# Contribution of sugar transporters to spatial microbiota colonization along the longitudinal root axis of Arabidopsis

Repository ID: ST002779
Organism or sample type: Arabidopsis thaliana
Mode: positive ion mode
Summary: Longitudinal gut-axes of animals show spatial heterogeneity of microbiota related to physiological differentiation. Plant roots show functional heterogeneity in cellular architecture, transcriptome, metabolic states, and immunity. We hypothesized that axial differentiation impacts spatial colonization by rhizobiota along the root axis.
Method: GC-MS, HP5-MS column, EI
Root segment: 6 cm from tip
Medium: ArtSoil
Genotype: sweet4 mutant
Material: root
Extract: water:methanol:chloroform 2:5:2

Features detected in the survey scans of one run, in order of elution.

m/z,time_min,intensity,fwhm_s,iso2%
129.0,8.65,1.3e4,2,-
220.1,8.65,4.7e3,2,-
293.1,8.65,4.6e3,1,-
204.1,8.65,1.7e4,1,-
104.0,8.65,1.3e4,2,-
203.0,8.65,1.2e4,2,-
219.1,8.65,1.1e4,2,-
101.0,8.65,8.8e3,2,-
373.1,8.65,7.6e3,2,23
217.1,8.65,6.8e3,1,-
88.0,8.65,3.5e3,2,-
359.0,8.65,1.8e3,2,-
178.0,8.66,1.6e4,2,-
61.0,8.66,1.6e4,2,16
87.0,8.66,1.5e4,2,-
116.0,8.66,1.4e4,2,-
145.0,8.66,1.3e4,2,-
89.0,8.66,1.2e4,2,-
175.0,8.66,1.1e4,2,-
120.0,8.66,1.1e4,2,-
90.9,8.66,6.3e3,2,-
102.0,8.66,6.3e3,2,-
106.0,8.66,5.1e3,2,-
237.0,8.66,4.7e3,2,-
197.0,8.66,1.7e4,2,13
239.0,8.66,1.4e4,2,28
107.0,8.66,1.4e4,2,23
176.0,8.66,7.9e3,2,-
161.0,8.66,7.4e3,2,-
387.1,8.66,5.7e3,1,23
89.8,8.66,4.8e3,2,-
159.0,8.66,3.8e3,2,-
143.0,8.66,3.6e3,2,-
93.0,8.66,2.8e3,2,-
281.0,8.66,2.4e3,2,-
114.1,8.66,2.3e3,2,-
162.0,8.66,2.2e3,2,-
295.1,8.66,2.2e3,2,-
311.1,8.66,2.2e3,2,-
187.0,8.66,1.9e3,1,-
297.1,8.66,7.2e3,2,-
96.0,8.66,3.1e3,2,-
252.0,8.66,2.9e3,2,-
254.1,8.70,2.7e3,2,-
224.0,8.70,3.3e3,2,-
238.0,8.70,2.4e3,2,-
286.0,8.71,3.0e3,1,-
144.0,8.71,2.4e3,2,-
146.1,8.72,4.9e3,1,-
71.1,8.73,9.8e3,2,-
101.0,8.73,8.6e3,2,-
85.1,8.73,8.4e3,2,-
116.0,8.73,5.6e3,2,-
142.0,8.73,2.1e3,1,-
129.0,8.73,1.0e4,1,-
99.1,8.73,3.2e3,3,-
181.0,8.75,9.1e3,2,-
155.0,8.75,6.8e3,2,-
137.0,8.75,2.5e3,2,29
171.0,8.76,1.0e4,1,-
163.0,8.76,2.9e3,1,-
143.0,8.76,2.3e3,1,-
198.0,8.77,2.7e3,1,-
68.0,8.78,2.2e3,2,-
211.1,8.78,5.2e3,2,-
83.0,8.78,2.6e3,2,-
183.0,8.79,1.3e4,2,-
99.1,8.79,1.9e3,3,-
341.0,8.80,3.0e3,2,-
231.1,8.82,1.0e4,1,9
136.0,8.83,1.3e4,2,4
106.0,8.83,7.4e3,2,-
129.0,8.86,2.9e3,2,-
173.0,8.86,2.3e3,2,-
218.1,8.86,4.0e3,2,-
117.1,8.87,1.2e4,2,-
219.1,8.87,6.4e3,2,-
146.1,8.87,4.5e3,2,-
132.0,8.87,3.1e3,2,-
100.0,8.87,3.4e3,2,-
99.1,8.89,1.9e3,2,-
232.1,8.89,1.9e3,1,-
102.1,8.90,9.4e3,1,-
115.0,8.90,2.6e3,3,-
142.1,8.92,1.3e4,2,5
341.0,8.93,2.4e3,1,28
156.1,8.93,2.9e3,2,-
160.1,8.93,2.1e3,1,-
71.1,8.94,6.1e3,2,-
99.1,8.94,2.3e3,1,-
85.1,8.94,7.9e3,2,-
84.0,8.94,2.9e3,2,-
117.0,9.00,7.1e3,2,-
112.0,9.01,2.7e3,1,-
256.0,9.01,1.9e3,2,-
86.0,9.02,8.8e3,2,-
100.0,9.02,5.2e3,2,-
250.1,9.02,2.0e3,2,-
248.1,9.02,1.6e4,2,-
276.1,9.02,5.1e3,1,-
